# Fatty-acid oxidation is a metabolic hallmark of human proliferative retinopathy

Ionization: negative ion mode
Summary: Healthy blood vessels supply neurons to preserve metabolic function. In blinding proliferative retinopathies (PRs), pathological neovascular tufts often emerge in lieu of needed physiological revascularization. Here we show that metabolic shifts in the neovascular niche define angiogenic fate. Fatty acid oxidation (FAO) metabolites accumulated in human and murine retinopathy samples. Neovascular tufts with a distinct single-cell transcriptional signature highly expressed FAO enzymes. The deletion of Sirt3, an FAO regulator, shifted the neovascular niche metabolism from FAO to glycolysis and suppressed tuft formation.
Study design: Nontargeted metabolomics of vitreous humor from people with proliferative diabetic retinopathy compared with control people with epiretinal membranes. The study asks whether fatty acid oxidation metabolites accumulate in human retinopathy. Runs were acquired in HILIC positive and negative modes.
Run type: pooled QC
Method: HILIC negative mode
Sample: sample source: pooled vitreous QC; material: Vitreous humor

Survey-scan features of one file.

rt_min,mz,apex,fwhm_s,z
13.49,76.970,1.3e6,2,-
13.49,89.024,1.1e6,4,-
13.51,156.001,2.2e5,25,-
13.54,76.970,1.3e6,2,-
13.54,172.950,3.1e5,9,-
13.56,95.980,4.0e5,11,-
13.58,76.970,1.4e6,2,-
13.60,89.024,1.1e6,4,-
13.60,288.909,1.4e5,20,-
13.61,391.909,2.0e5,118,-
13.61,76.970,1.3e6,2,-
13.62,89.024,1.1e6,1,-
13.62,95.980,4.4e5,8,-
13.62,172.951,4.1e5,10,-
13.63,172.951,3.2e5,10,-
13.65,89.024,1.1e6,1,-
13.67,76.970,1.3e6,2,-
13.67,89.024,1.1e6,4,-
13.67,120.022,2.4e5,7,-
13.69,76.970,1.4e6,2,-
13.70,119.017,1.9e5,23,-
13.71,88.988,1.4e5,9,-
13.72,95.980,4.3e5,5,-
13.73,172.950,3.3e5,3,-
13.76,88.988,1.3e5,10,-
13.77,115.004,1.6e5,25,-
13.79,76.970,1.5e6,3,-
13.79,172.951,3.9e5,11,-
13.80,89.024,1.2e6,4,-
13.81,76.970,1.5e6,1,-
13.83,95.980,4.4e5,4,-
13.83,172.968,2.0e5,21,-
13.83,136.991,4.0e5,10,-
13.83,120.022,2.3e5,2,-
13.83,364.562,1.3e5,17,-
13.84,313.931,6.1e5,137,-
13.84,116.929,4.0e5,54,-
13.84,172.951,3.9e5,9,-
13.84,213.707,2.2e5,12,-
13.86,120.022,2.5e5,5,-
